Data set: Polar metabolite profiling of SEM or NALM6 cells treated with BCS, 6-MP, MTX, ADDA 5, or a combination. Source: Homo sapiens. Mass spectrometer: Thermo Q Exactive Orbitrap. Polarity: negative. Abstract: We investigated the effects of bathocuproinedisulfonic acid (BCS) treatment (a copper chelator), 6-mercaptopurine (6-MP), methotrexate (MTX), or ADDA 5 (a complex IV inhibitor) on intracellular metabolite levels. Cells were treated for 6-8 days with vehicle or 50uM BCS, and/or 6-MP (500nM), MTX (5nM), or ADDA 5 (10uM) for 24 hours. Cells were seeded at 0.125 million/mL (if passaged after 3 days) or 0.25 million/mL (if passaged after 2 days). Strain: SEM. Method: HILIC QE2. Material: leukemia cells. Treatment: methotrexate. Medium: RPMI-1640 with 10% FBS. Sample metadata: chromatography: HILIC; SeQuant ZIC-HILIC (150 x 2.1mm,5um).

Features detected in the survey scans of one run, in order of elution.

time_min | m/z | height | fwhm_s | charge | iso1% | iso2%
6.00 | 255.234 | 7.9e5 | 6 | - | - | -
6.00 | 243.990 | 6.6e5 | 8 | - | - | -
6.00 | 283.264 | 3.5e5 | 11 | - | - | -
6.04 | 378.969 | 5.9e5 | 8 | - | - | -
6.04 | 277.944 | 2.7e6 | 3 | - | - | -
6.04 | 321.985 | 2.6e6 | 4 | - | - | -
6.04 | 107.037 | 2.2e6 | 6 | - | - | -
6.04 | 136.053 | 1.8e6 | 6 | - | - | -
6.04 | 352.971 | 1.8e6 | 10 | 1 | 12 | -
6.04 | 380.986 | 1.7e6 | 7 | - | - | -
6.04 | 106.997 | 1.5e6 | 6 | - | - | -
6.04 | 277.995 | 1.5e6 | 4 | - | - | -
6.04 | 91.030 | 1.4e6 | 6 | - | - | -
6.04 | 132.058 | 1.4e6 | 9 | - | - | -
6.04 | 134.037 | 1.4e6 | 6 | - | - | -
6.04 | 145.053 | 1.4e6 | 6 | - | - | -
6.04 | 153.993 | 1.3e6 | 6 | - | - | -
6.04 | 148.053 | 1.3e6 | 7 | - | - | -
6.04 | 131.038 | 1.2e6 | 6 | - | - | -
6.04 | 426.937 | 1.1e6 | 15 | - | - | -
6.04 | 130.042 | 1.1e6 | 9 | - | - | -
6.04 | 625.951 | 9.5e5 | 11 | - | - | -
6.04 | 98.025 | 9.2e5 | 6 | - | - | -
6.04 | 492.932 | 9.1e5 | 7 | - | - | -
6.04 | 95.025 | 8.5e5 | 6 | - | - | -
6.04 | 171.069 | 7.0e5 | 6 | - | - | -
6.04 | 157.053 | 6.8e5 | 9 | - | - | -
6.04 | 148.995 | 6.4e5 | 6 | - | - | -
6.04 | 178.993 | 6.3e5 | 6 | - | - | -
6.04 | 120.022 | 6.2e5 | 6 | - | - | -
6.04 | 410.960 | 5.4e5 | 4 | - | - | -
6.04 | 125.037 | 5.3e5 | 6 | - | - | -
6.04 | 150.069 | 5.3e5 | 6 | - | - | -
6.04 | 159.069 | 4.8e5 | 9 | - | - | -
6.04 | 110.037 | 4.8e5 | 6 | - | - | -
6.04 | 116.027 | 4.7e5 | 9 | - | - | -
6.04 | 133.053 | 4.4e5 | 9 | - | - | -
6.04 | 97.041 | 4.3e5 | 6 | - | - | -
6.04 | 110.026 | 4.0e5 | 6 | - | - | -
6.04 | 121.042 | 3.9e5 | 6 | - | - | -
6.04 | 199.992 | 3.4e5 | 13 | - | - | -
6.04 | 259.094 | 3.4e5 | 4 | - | - | -
6.04 | 135.058 | 3.3e5 | 6 | - | - | -
6.04 | 352.981 | 3.0e5 | 6 | - | - | -
6.04 | 166.016 | 2.9e5 | 6 | - | - | -
6.04 | 321.001 | 2.6e5 | 6 | - | - | -
6.04 | 119.026 | 2.6e5 | 7 | - | - | -
6.04 | 187.064 | 2.4e5 | 7 | - | - | -
6.04 | 365.975 | 2.3e5 | 4 | - | - | -
6.06 | 257.955 | 2.9e5 | 5 | - | - | -
6.06 | 366.971 | 2.2e5 | 6 | - | - | -
6.07 | 139.991 | 2.3e6 | 15 | - | - | -
6.07 | 154.986 | 1.4e6 | 7 | - | - | -
6.07 | 120.058 | 1.1e6 | 7 | - | - | -
6.07 | 124.053 | 8.9e5 | 7 | - | - | -
6.07 | 122.037 | 8.4e5 | 6 | - | - | -
6.07 | 121.053 | 8.4e5 | 7 | - | - | -
6.07 | 92.025 | 6.7e5 | 6 | - | - | -
6.07 | 184.962 | 6.6e5 | 6 | - | - | -
6.07 | 163.064 | 6.6e5 | 7 | - | - | -
6.07 | 81.046 | 6.1e5 | 6 | - | - | -
6.07 | 137.037 | 5.7e5 | 28 | - | - | -
6.07 | 118.043 | 5.7e5 | 6 | - | - | -
6.07 | 124.988 | 4.2e5 | 6 | - | - | -
6.07 | 151.053 | 3.2e5 | 6 | - | - | -
6.07 | 229.977 | 3.0e5 | 9 | - | - | -
6.12 | 121.001 | 1.1e6 | 4 | - | - | -
6.12 | 258.088 | 6.1e5 | 6 | - | - | -
6.12 | 175.011 | 5.5e5 | 4 | - | - | -
6.12 | 151.995 | 3.8e5 | 25 | - | - | -
6.12 | 134.008 | 3.8e5 | 6 | - | - | -
6.12 | 235.978 | 3.2e5 | 3 | - | - | -
6.12 | 123.988 | 2.3e5 | 7 | - | - | -
6.14 | 272.002 | 2.5e6 | 11 | - | - | -
6.14 | 165.998 | 4.1e5 | 13 | - | - | -
6.17 | 184.962 | 1.2e6 | 4 | - | - | -
6.17 | 257.873 | 5.1e5 | 9 | - | - | -
6.17 | 258.004 | 2.4e5 | 9 | - | - | -
6.17 | 234.034 | 2.2e5 | 9 | - | - | -
6.21 | 145.015 | 2.2e6 | 10 | - | - | -
6.21 | 226.997 | 9.9e5 | 9 | - | - | -
6.21 | 182.996 | 7.3e5 | 28 | - | - | -
6.21 | 229.977 | 4.1e5 | 4 | - | - | -
6.21 | 154.059 | 3.3e5 | 7 | - | - | -
6.23 | 347.026 | 1.3e6 | 4 | - | - | -
6.23 | 625.951 | 5.9e5 | 4 | - | - | -
6.23 | 398.957 | 5.0e5 | 4 | - | - | -
6.24 | 276.017 | 2.4e6 | 3 | - | - | -
6.24 | 586.993 | 2.0e6 | 4 | - | - | -
6.24 | 409.044 | 1.9e6 | 3 | - | - | -
6.24 | 261.981 | 1.9e6 | 3 | - | - | -
6.24 | 759.972 | 1.7e6 | 9 | - | - | -
6.24 | 812.922 | 1.6e6 | 9 | 1 | 30 | -
6.24 | 379.978 | 1.4e6 | 3 | - | - | -
6.24 | 87.885 | 1.4e6 | 4 | - | - | -
6.24 | 367.007 | 1.3e6 | 4 | - | - | -
6.24 | 390.037 | 1.3e6 | 3 | - | - | -
6.24 | 124.989 | 1.1e6 | 9 | - | - | -
6.24 | 123.016 | 1.0e6 | 12 | - | - | -
6.24 | 555.021 | 9.3e5 | 6 | - | - | -
6.24 | 395.178 | 7.7e5 | 3 | - | - | -
6.24 | 394.760 | 7.7e5 | 4 | - | - | -
6.24 | 255.233 | 6.4e5 | 3 | - | - | -
6.24 | 212.985 | 6.4e5 | 10 | - | - | -
6.24 | 594.979 | 6.3e5 | 4 | - | - | -
6.24 | 270.042 | 5.7e5 | 4 | - | - | -
6.24 | 175.011 | 5.5e5 | 10 | - | - | -
6.24 | 258.093 | 5.3e5 | 13 | - | - | -
6.24 | 408.047 | 4.5e5 | 4 | - | - | -
6.24 | 378.970 | 4.2e5 | 3 | - | - | -
6.24 | 135.946 | 4.0e5 | 19 | - | - | -
6.24 | 492.932 | 3.5e5 | 4 | - | - | -
6.24 | 316.040 | 3.4e5 | 4 | - | - | -
6.24 | 416.947 | 3.3e5 | 3 | - | - | -
6.24 | 382.966 | 3.3e5 | 4 | - | - | -
6.24 | 243.990 | 3.3e5 | 4 | - | - | -
6.24 | 203.083 | 3.2e5 | 7 | - | - | -
6.24 | 246.006 | 3.0e5 | 4 | - | - | -
6.24 | 214.120 | 2.8e5 | 6 | - | - | -
6.24 | 410.960 | 2.3e5 | 4 | - | - | -
6.24 | 137.942 | 2.2e5 | 10 | - | - | -
6.24 | 125.003 | 2.1e5 | 7 | - | - | -
6.24 | 363.037 | 2.0e5 | 3 | - | - | -
6.24 | 198.002 | 2.0e5 | 7 | - | - | -
6.24 | 321.984 | 2.0e5 | 6 | - | - | -
6.26 | 174.018 | 4.3e5 | 6 | - | - | -
6.29 | 394.944 | 2.3e6 | 3 | - | - | -
6.29 | 198.015 | 1.3e6 | 10 | - | - | -
6.29 | 165.042 | 1.1e6 | 23 | - | - | -
6.29 | 395.171 | 9.0e5 | 6 | - | - | -
6.29 | 139.999 | 6.8e5 | 7 | - | - | -
6.29 | 126.987 | 6.7e5 | 12 | - | - | -
6.29 | 154.964 | 6.5e5 | 10 | - | - | -
6.29 | 537.009 | 6.1e5 | 6 | - | - | -
6.29 | 258.977 | 5.9e5 | 7 | - | - | -
6.29 | 394.752 | 5.7e5 | 4 | - | - | -
6.29 | 306.967 | 5.0e5 | 10 | - | - | -
6.29 | 246.024 | 4.9e5 | 3 | - | - | -
6.29 | 408.047 | 4.4e5 | 6 | - | - | -
6.29 | 307.126 | 2.9e5 | 3 | - | - | -
6.29 | 436.044 | 2.9e5 | 3 | - | - | -
6.29 | 310.977 | 2.6e5 | 4 | - | - | -
6.29 | 306.840 | 2.1e5 | 6 | - | - | -
6.29 | 242.177 | 2.0e5 | 6 | - | - | -
6.29 | 244.007 | 1.9e5 | 3 | - | - | -
6.29 | 154.049 | 1.8e5 | 9 | - | - | -
6.29 | 76.748 | 1.8e5 | 9 | - | - | -
6.31 | 245.972 | 1.8e6 | 4 | 1 | 9 | -
6.31 | 242.982 | 1.8e6 | 5 | - | - | -
6.31 | 277.944 | 1.6e6 | 3 | - | - | -
6.31 | 227.005 | 1.5e6 | 5 | - | - | -
6.31 | 274.000 | 1.5e6 | 9 | - | - | -
6.31 | 121.001 | 1.4e6 | 12 | - | - | -
6.31 | 154.986 | 1.1e6 | 10 | - | - | -
6.31 | 226.997 | 1.0e6 | 3 | - | - | -
6.31 | 106.997 | 9.9e5 | 7 | - | - | -
6.31 | 175.026 | 7.8e5 | 18 | - | - | -
6.31 | 154.016 | 7.4e5 | 28 | - | - | -
6.31 | 136.042 | 7.2e5 | 65 | - | - | -
6.31 | 212.076 | 7.0e5 | 12 | - | - | -
6.31 | 230.982 | 6.9e5 | 5 | - | - | -
6.31 | 165.998 | 6.0e5 | 10 | - | - | -
6.31 | 162.003 | 4.7e5 | 19 | - | - | -
6.31 | 776.962 | 4.5e5 | 9 | - | - | -
6.31 | 366.987 | 4.4e5 | 4 | - | - | -
6.31 | 301.011 | 4.3e5 | 5 | - | - | -
6.31 | 214.988 | 4.1e5 | 10 | - | - | -
6.31 | 139.024 | 4.0e5 | 19 | - | - | -
6.31 | 277.975 | 4.0e5 | 7 | - | - | -
6.31 | 225.997 | 3.2e5 | 4 | - | - | -
6.31 | 177.980 | 3.1e5 | 6 | - | - | -
6.31 | 123.988 | 2.9e5 | 10 | - | - | -
6.31 | 188.985 | 2.9e5 | 6 | - | - | -
6.31 | 168.014 | 2.8e5 | 25 | - | - | -
6.31 | 199.992 | 2.6e5 | 10 | - | - | -
6.31 | 241.021 | 2.4e5 | 7 | - | - | -
6.31 | 147.069 | 2.3e5 | 13 | - | - | -
6.31 | 261.966 | 2.3e5 | 5 | - | - | -
6.31 | 261.949 | 2.0e5 | 7 | - | - | -
6.34 | 260.987 | 1.6e6 | 8 | - | - | -
6.34 | 128.037 | 7.7e5 | 18 | - | - | -
6.34 | 228.979 | 6.2e5 | 5 | - | - | -
6.34 | 127.005 | 4.6e5 | 19 | - | - | -
6.34 | 256.974 | 3.9e5 | 4 | - | - | -
6.34 | 246.006 | 3.1e5 | 7 | - | - | -
6.34 | 226.009 | 3.1e5 | 3 | - | - | -
6.34 | 157.125 | 2.9e5 | 28 | - | - | -
6.34 | 235.978 | 2.5e5 | 4 | - | - | -
6.34 | 368.010 | 2.2e5 | 7 | - | - | -
6.34 | 233.977 | 2.1e5 | 3 | - | - | -
6.34 | 198.987 | 2.1e5 | 12 | - | - | -
6.34 | 372.958 | 2.0e5 | 7 | - | - | -
6.34 | 234.986 | 1.9e5 | 6 | - | - | -
6.36 | 272.002 | 2.2e6 | 9 | - | - | -
6.36 | 347.026 | 1.6e6 | 3 | - | - | -
6.36 | 152.037 | 3.1e5 | 52 | - | - | -
6.38 | 394.762 | 4.5e5 | 7 | - | - | -
6.38 | 395.177 | 4.2e5 | 7 | - | - | -
6.39 | 87.009 | 2.4e6 | 7 | - | - | -
6.39 | 196.980 | 2.4e6 | 4 | - | - | -
6.39 | 109.042 | 2.0e6 | 10 | - | - | -
6.39 | 184.962 | 1.5e6 | 6 | - | - | -
6.39 | 83.025 | 1.4e6 | 7 | - | - | -
6.39 | 426.938 | 1.1e6 | 3 | - | - | -
6.39 | 80.965 | 9.6e5 | 9 | - | - | -
6.39 | 153.994 | 8.5e5 | 6 | - | - | -
6.39 | 91.030 | 8.5e5 | 6 | - | - | -
6.39 | 135.058 | 7.3e5 | 6 | - | - | -
6.39 | 178.993 | 6.9e5 | 4 | - | - | -
6.39 | 122.037 | 6.2e5 | 4 | - | - | -
6.39 | 136.053 | 6.1e5 | 10 | - | - | -
6.39 | 148.995 | 5.7e5 | 9 | - | - | -
6.39 | 183.000 | 5.2e5 | 10 | - | - | -
6.39 | 124.053 | 5.0e5 | 4 | - | - | -
6.39 | 134.037 | 4.9e5 | 15 | - | - | -
6.39 | 154.059 | 3.8e5 | 9 | - | - | -
6.39 | 150.068 | 3.8e5 | 10 | - | - | -
6.39 | 123.058 | 3.1e5 | 13 | - | - | -
6.39 | 163.064 | 3.1e5 | 7 | - | - | -
6.39 | 229.977 | 3.1e5 | 4 | - | - | -
6.39 | 88.004 | 3.0e5 | 7 | - | - | -
6.39 | 88.988 | 2.9e5 | 7 | - | - | -
6.39 | 135.021 | 2.9e5 | 6 | - | - | -
6.39 | 153.032 | 2.7e5 | 4 | - | - | -
6.39 | 175.064 | 1.8e5 | 10 | - | - | -
6.39 | 428.933 | 1.8e5 | 3 | - | - | -
6.41 | 145.016 | 2.7e6 | 10 | - | - | -
6.41 | 83.014 | 2.3e6 | 10 | - | - | -
6.41 | 89.024 | 1.7e6 | 10 | - | - | -
6.41 | 101.025 | 1.4e6 | 10 | - | - | -
6.41 | 380.986 | 1.3e6 | 7 | - | - | -
6.41 | 383.047 | 1.1e6 | 6 | - | - | -
6.41 | 226.997 | 1.1e6 | 7 | - | - | -
6.41 | 208.987 | 8.8e5 | 10 | - | - | -
6.41 | 135.031 | 7.1e5 | 32 | - | - | -
6.41 | 115.005 | 5.7e5 | 12 | - | - | -
6.41 | 110.026 | 5.6e5 | 16 | - | - | -
6.41 | 105.020 | 5.0e5 | 12 | - | - | -
6.41 | 122.026 | 4.8e5 | 21 | - | - | -
6.41 | 177.042 | 4.4e5 | 9 | - | - | -
6.41 | 228.994 | 3.9e5 | 4 | - | - | -
6.41 | 117.021 | 2.7e5 | 10 | - | - | -
6.41 | 92.025 | 2.6e5 | 6 | - | - | -
6.41 | 319.003 | 1.8e5 | 6 | - | - | -
6.46 | 233.982 | 1.0e6 | 3 | - | - | -
6.46 | 139.991 | 9.7e5 | 4 | - | - | -
6.46 | 245.982 | 7.9e5 | 3 | - | - | -
6.46 | 201.993 | 4.2e5 | 4 | - | - | -
6.46 | 228.979 | 4.1e5 | 3 | - | - | -
6.46 | 306.971 | 2.6e5 | 12 | - | - | -
6.46 | 256.974 | 2.3e5 | 3 | - | - | -
6.46 | 258.089 | 1.8e5 | 9 | - | - | -
6.48 | 599.020 | 2.1e5 | 7 | - | - | -
6.50 | 330.047 | 6.8e5 | 6 | - | - | -
6.50 | 410.960 | 6.0e5 | 4 | - | - | -
6.50 | 426.955 | 2.3e5 | 3 | - | - | -
6.50 | 322.980 | 1.9e5 | 5 | - | - | -
6.50 | 492.933 | 1.8e5 | 7 | - | - | -
6.51 | 233.031 | 2.8e6 | 3 | - | - | -
6.51 | 112.989 | 2.2e6 | 4 | - | - | -
6.51 | 272.002 | 1.4e6 | 6 | - | - | -
6.51 | 226.997 | 9.2e5 | 3 | - | - | -
6.51 | 228.994 | 2.6e5 | 3 | - | - | -
6.53 | 277.944 | 1.6e6 | 2 | - | - | -
6.53 | 812.923 | 1.0e6 | 10 | 1 | 34 | -
6.53 | 123.016 | 6.7e5 | 9 | - | - | -
6.53 | 242.982 | 4.9e5 | 3 | - | - | -
6.53 | 395.171 | 4.8e5 | 15 | - | - | -
6.53 | 261.010 | 4.7e5 | 4 | - | - | -
6.53 | 261.949 | 4.0e5 | 3 | - | - | -
6.53 | 394.751 | 3.8e5 | 4 | 1 | 24 | -
6.53 | 727.998 | 3.6e5 | 4 | - | - | -
6.53 | 593.979 | 3.3e5 | 3 | - | - | -
6.53 | 403.009 | 3.2e5 | 5 | - | - | -
6.53 | 139.999 | 3.2e5 | 12 | - | - | -
6.53 | 761.970 | 2.9e5 | 4 | - | - | -
6.53 | 373.022 | 2.7e5 | 3 | - | - | -
6.53 | 408.060 | 2.6e5 | 2 | - | - | -
6.53 | 394.923 | 2.6e5 | 15 | - | - | -
6.53 | 794.938 | 2.4e5 | 4 | - | - | -
6.53 | 243.990 | 2.4e5 | 3 | - | - | -
6.53 | 780.950 | 2.1e5 | 4 | - | - | -
6.53 | 154.005 | 2.0e5 | 6 | - | - | -
6.53 | 262.046 | 2.0e5 | 6 | - | - | -
6.53 | 242.177 | 2.0e5 | 3 | - | - | -
6.53 | 393.038 | 1.9e5 | 2 | - | - | -
6.55 | 555.021 | 2.4e6 | 3 | 1 | 18 | -
6.55 | 409.043 | 2.1e6 | 3 | 1 | 14 | 4
6.55 | 586.993 | 1.9e6 | 3 | 1 | 28 | 10
6.55 | 351.012 | 1.5e6 | 3 | 1 | 15 | -
6.55 | 367.007 | 1.4e6 | 3 | 1 | 15 | 9
6.55 | 426.938 | 1.2e6 | 3 | 1 | 17 | 12
6.55 | 390.038 | 1.2e6 | 4 | - | - | -
6.55 | 273.977 | 1.1e6 | 3 | - | - | -
6.55 | 303.975 | 1.0e6 | 3 | - | - | -
6.55 | 537.009 | 9.7e5 | 3 | 1 | 29 | -
6.55 | 625.951 | 8.4e5 | 3 | 1 | 28 | 14
6.55 | 395.956 | 7.9e5 | 4 | - | - | -
6.55 | 641.946 | 7.8e5 | 3 | 1 | 25 | 16
6.55 | 379.979 | 7.3e5 | 3 | - | - | -
6.55 | 261.981 | 6.7e5 | 3 | - | - | -
6.55 | 394.931 | 6.3e5 | 4 | 1 | 18 | 21
6.55 | 246.024 | 6.0e5 | 3 | - | - | -
6.55 | 408.047 | 5.8e5 | 3 | - | - | -
6.55 | 394.756 | 5.7e5 | 9 | 1 | 16 | -
6.55 | 410.960 | 5.7e5 | 3 | - | - | -
6.55 | 255.233 | 5.5e5 | 6 | 1 | 15 | -
6.55 | 416.947 | 4.2e5 | 3 | - | - | -
6.55 | 436.046 | 4.1e5 | 3 | - | - | -
6.55 | 398.968 | 4.1e5 | 3 | - | - | -
6.55 | 366.987 | 4.0e5 | 3 | - | - | -
6.55 | 395.008 | 3.9e5 | 6 | - | - | -
6.55 | 594.980 | 3.7e5 | 3 | 1 | 30 | -
6.55 | 382.966 | 3.7e5 | 3 | - | - | -
6.55 | 245.981 | 3.7e5 | 3 | - | - | -
6.55 | 283.264 | 3.6e5 | 6 | - | - | -
6.55 | 316.040 | 3.6e5 | 3 | 1 | 18 | -
6.55 | 395.946 | 3.5e5 | 7 | - | - | -
6.55 | 227.005 | 3.0e5 | 3 | - | - | -
6.55 | 427.055 | 2.9e5 | 3 | - | - | -
6.55 | 395.940 | 2.7e5 | 7 | - | - | -
6.55 | 321.001 | 2.5e5 | 3 | - | - | -
6.55 | 280.057 | 2.5e5 | 4 | - | - | -
6.55 | 426.955 | 2.4e5 | 3 | - | - | -
6.55 | 321.985 | 2.3e5 | 4 | - | - | -
6.55 | 395.016 | 2.1e5 | 12 | - | - | -
6.55 | 261.966 | 2.1e5 | 6 | - | - | -
6.55 | 407.028 | 2.0e5 | 3 | - | - | -
6.55 | 425.004 | 2.0e5 | 3 | - | - | -
6.55 | 384.975 | 1.8e5 | 3 | - | - | -
6.55 | 366.971 | 1.8e5 | 3 | - | - | -
6.55 | 553.004 | 1.7e5 | 4 | - | - | -
6.61 | 246.023 | 9.0e5 | 3 | 1 | 15 | -
6.61 | 379.978 | 7.4e5 | 3 | - | - | -
6.61 | 277.944 | 4.7e5 | 3 | - | - | -
6.61 | 316.040 | 4.6e5 | 3 | - | - | -
6.61 | 416.947 | 3.4e5 | 3 | - | - | -
6.61 | 233.016 | 1.9e5 | 3 | - | - | -
6.61 | 278.012 | 1.9e5 | 3 | - | - | -
6.71 | 99.009 | 2.4e6 | 10 | - | - | -
6.71 | 233.031 | 2.0e6 | 7 | - | - | -
6.71 | 272.002 | 1.9e6 | 7 | - | - | -
6.71 | 112.990 | 1.3e6 | 10 | - | - | -
6.71 | 190.037 | 7.6e5 | 9 | - | - | -
6.71 | 130.024 | 5.0e5 | 9 | - | - | -
6.71 | 383.047 | 4.6e5 | 3 | - | - | -
6.71 | 226.997 | 4.0e5 | 4 | - | - | -
6.71 | 106.997 | 3.2e5 | 8 | - | - | -
6.71 | 163.026 | 2.3e5 | 9 | - | - | -
6.71 | 166.016 | 1.9e5 | 16 | - | - | -
6.71 | 347.026 | 1.7e5 | 6 | - | - | -
6.73 | 276.988 | 1.9e6 | 4 | 1 | 14 | -
6.73 | 812.923 | 6.8e5 | 6 | - | - | -
6.73 | 255.233 | 5.4e5 | 4 | - | - | -
6.73 | 436.045 | 2.4e5 | 10 | 1 | 36 | -
6.73 | 398.956 | 2.0e5 | 4 | - | - | -
6.76 | 273.976 | 2.7e6 | 4 | 1 | 14 | 8
6.76 | 275.979 | 2.5e6 | 4 | - | - | -
6.76 | 303.974 | 1.8e6 | 4 | 1 | 14 | -
6.76 | 274.000 | 1.4e6 | 4 | - | - | -
6.76 | 136.053 | 1.1e6 | 6 | - | - | -
6.76 | 277.943 | 1.0e6 | 3 | - | - | -
6.76 | 148.053 | 1.0e6 | 10 | - | - | -
6.76 | 394.944 | 1.0e6 | 3 | - | - | -
6.76 | 232.974 | 9.9e5 | 4 | - | - | -
6.76 | 193.009 | 9.2e5 | 9 | - | - | -
6.76 | 154.986 | 9.0e5 | 4 | - | - | -
6.76 | 122.037 | 8.9e5 | 9 | - | - | -
6.76 | 227.005 | 8.7e5 | 3 | - | - | -
6.76 | 134.037 | 8.6e5 | 10 | - | - | -
6.76 | 106.997 | 8.5e5 | 4 | - | - | -
6.76 | 242.982 | 8.2e5 | 3 | - | - | -
6.76 | 121.053 | 7.1e5 | 7 | - | - | -
6.76 | 321.985 | 7.1e5 | 3 | - | - | -
6.76 | 107.992 | 6.9e5 | 9 | - | - | -
6.76 | 167.006 | 6.6e5 | 12 | - | - | -
6.76 | 277.995 | 6.0e5 | 4 | - | - | -
6.76 | 94.996 | 4.8e5 | 6 | - | - | -
6.76 | 124.053 | 4.7e5 | 4 | - | - | -
6.76 | 121.042 | 4.6e5 | 10 | - | - | -
6.76 | 280.057 | 4.3e5 | 3 | - | - | -
6.76 | 111.021 | 4.3e5 | 6 | - | - | -
6.76 | 178.993 | 4.1e5 | 10 | - | - | -
6.76 | 230.982 | 3.5e5 | 3 | - | - | -
6.76 | 641.946 | 3.2e5 | 3 | - | - | -
6.76 | 139.053 | 2.6e5 | 9 | - | - | -
6.76 | 277.975 | 2.3e5 | 3 | - | - | -
6.76 | 185.988 | 2.2e5 | 12 | - | - | -
6.76 | 114.021 | 2.2e5 | 6 | - | - | -
6.76 | 189.079 | 2.1e5 | 4 | - | - | -
6.76 | 262.988 | 2.0e5 | 3 | - | - | -
6.76 | 301.011 | 2.0e5 | 3 | - | - | -
6.76 | 226.008 | 2.0e5 | 3 | - | - | -
6.76 | 146.037 | 1.9e5 | 4 | - | - | -
6.76 | 256.974 | 1.9e5 | 5 | - | - | -
6.76 | 241.021 | 1.9e5 | 5 | - | - | -
6.76 | 261.966 | 1.8e5 | 3 | - | - | -
6.76 | 330.047 | 1.7e5 | 3 | - | - | -
6.81 | 246.023 | 9.3e5 | 6 | - | - | -
6.83 | 205.987 | 2.3e6 | 4 | - | - | -
